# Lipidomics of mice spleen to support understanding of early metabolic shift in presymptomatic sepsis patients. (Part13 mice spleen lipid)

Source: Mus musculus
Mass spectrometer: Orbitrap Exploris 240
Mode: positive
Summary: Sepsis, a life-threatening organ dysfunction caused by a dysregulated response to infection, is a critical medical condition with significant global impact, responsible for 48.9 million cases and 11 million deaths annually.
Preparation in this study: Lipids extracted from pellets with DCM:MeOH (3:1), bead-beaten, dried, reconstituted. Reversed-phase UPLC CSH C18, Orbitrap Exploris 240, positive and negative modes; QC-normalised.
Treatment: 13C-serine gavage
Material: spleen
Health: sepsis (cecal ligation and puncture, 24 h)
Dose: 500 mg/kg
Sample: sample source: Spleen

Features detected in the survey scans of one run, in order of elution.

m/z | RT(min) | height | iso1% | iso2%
1498.411 | 16.39 | 2.4e5 | 127 | -
864.801 | 16.39 | 1.9e5 | 34 | -
701.525 | 16.39 | 1.8e5 | - | -
878.816 | 16.40 | 3.9e5 | 59 | -
817.668 | 16.40 | 2.6e5 | 63 | -
853.728 | 16.41 | 7.2e5 | 59 | 16
869.699 | 16.41 | 3.7e5 | 70 | 25
848.770 | 16.42 | 1.3e6 | 58 | 27
904.833 | 16.42 | 6.8e5 | 62 | 22
916.833 | 16.42 | 3.1e5 | 54 | 30
890.816 | 16.42 | 2.6e5 | 59 | -
874.786 | 16.43 | 1.5e6 | 63 | -
900.802 | 16.43 | 8.8e5 | 73 | -
879.741 | 16.43 | 7.6e5 | 65 | 18
930.848 | 16.43 | 7.5e5 | 66 | 26
895.715 | 16.43 | 4.4e5 | 61 | 27
905.757 | 16.43 | 4.2e5 | 63 | 23
921.731 | 16.43 | 3.3e5 | 44 | -
956.864 | 16.44 | 4.2e5 | 75 | 29
892.828 | 16.44 | 4.0e5 | 72 | 28
942.848 | 16.44 | 1.9e5 | 72 | -
1174.330 | 16.46 | 5.9e5 | 210 | -
1010.307 | 16.50 | 2.1e5 | 181 | -
810.755 | 16.53 | 5.8e5 | 58 | 19
1128.989 | 16.53 | 4.3e5 | 82 | 34
815.710 | 16.53 | 3.1e5 | 62 | 21
488.301 | 16.53 | 1.7e5 | - | -
866.817 | 16.54 | 4.0e5 | 61 | -
687.548 | 16.55 | 2.0e5 | - | -
1211.840 | 16.56 | 8.9e5 | 149 | -
1211.340 | 16.56 | 3.7e5 | - | -
954.834 | 16.59 | 2.1e5 | 53 | -
1047.818 | 16.61 | 3.4e5 | 127 | -
1248.349 | 16.65 | 2.6e5 | 184 | -
718.649 | 16.65 | 2.1e5 | 60 | -
871.715 | 16.67 | 5.7e5 | 68 | 30
892.833 | 16.67 | 5.2e5 | 67 | -
876.801 | 16.68 | 1.7e6 | 61 | -
906.848 | 16.68 | 1.6e6 | 58 | 20
880.833 | 16.68 | 1.4e6 | 58 | 19
855.741 | 16.68 | 1.4e6 | 56 | 20
932.864 | 16.68 | 9.6e5 | 62 | 27
829.726 | 16.68 | 9.5e5 | 60 | 19
881.757 | 16.68 | 7.7e5 | 67 | 19
958.880 | 16.68 | 5.7e5 | 63 | 27
866.818 | 16.68 | 4.9e5 | 55 | 17
845.700 | 16.68 | 4.3e5 | 62 | 29
918.849 | 16.68 | 3.7e5 | 64 | -
902.817 | 16.70 | 1.1e6 | 74 | -
907.772 | 16.70 | 5.3e5 | 66 | 20
897.730 | 16.70 | 4.4e5 | 52 | 28
923.746 | 16.70 | 2.9e5 | 73 | 37
944.864 | 16.70 | 2.1e5 | 69 | -
1084.828 | 16.72 | 2.3e5 | 140 | -
1285.359 | 16.75 | 2.1e5 | 196 | -
843.742 | 16.81 | 1.9e5 | 69 | -
894.849 | 16.83 | 4.4e5 | 67 | 22
1322.868 | 16.83 | 2.9e5 | 171 | -
864.801 | 16.83 | 2.2e5 | 45 | -
838.786 | 16.84 | 4.9e5 | 60 | -
960.889 | 16.84 | 4.7e5 | 75 | 30
1354.251 | 16.85 | 6.8e5 | 96 | 53
700.597 | 16.85 | 3.8e5 | - | -
703.709 | 16.85 | 1.6e5 | 50 | -
1332.318 | 16.86 | 1.1e6 | - | -
680.633 | 16.86 | 9.5e5 | 44 | 12
1026.996 | 16.86 | 5.6e5 | 86 | 29
1316.294 | 16.86 | 4.8e5 | 98 | 58
696.608 | 16.86 | 3.9e5 | 41 | -
674.672 | 16.86 | 2.3e5 | - | -
338.342 | 16.86 | 1.8e5 | - | -
1326.279 | 16.87 | 6.1e5 | 90 | 45
1337.261 | 16.87 | 3.9e5 | - | -
1331.230 | 16.88 | 3.1e5 | 77 | -
774.691 | 16.88 | 2.3e5 | 39 | -
1359.878 | 16.92 | 2.4e5 | 154 | -
878.817 | 16.95 | 8.5e5 | 59 | -
934.879 | 16.95 | 5.6e5 | 58 | 24
883.773 | 16.95 | 4.7e5 | 63 | 17
899.746 | 16.95 | 2.6e5 | 49 | 22
909.788 | 16.95 | 1.9e5 | 69 | -
920.865 | 16.95 | 1.9e5 | 66 | -
852.801 | 16.96 | 1.0e6 | 58 | 19
908.864 | 16.96 | 6.4e5 | 57 | 18
857.757 | 16.96 | 4.6e5 | 63 | 18
904.833 | 16.96 | 4.1e5 | 60 | -
873.731 | 16.96 | 2.4e5 | 57 | -
1028.953 | 17.18 | 2.7e5 | 76 | 31
880.833 | 17.22 | 5.9e5 | 63 | 20
936.895 | 17.22 | 3.6e5 | 72 | 29
885.789 | 17.22 | 3.2e5 | 56 | 19
901.763 | 17.22 | 1.8e5 | 51 | -
906.849 | 17.22 | 1.7e5 | 71 | -
908.864 | 17.45 | 4.0e5 | 58 | 27
964.927 | 17.45 | 2.5e5 | 74 | 24
913.820 | 17.46 | 1.7e5 | 84 | -
1097.016 | 17.48 | 1.8e5 | 84 | 35
936.895 | 17.68 | 1.8e5 | 64 | -
1195.124 | 17.78 | 5.9e5 | 77 | 32
1263.187 | 18.02 | 1.2e6 | 94 | 40
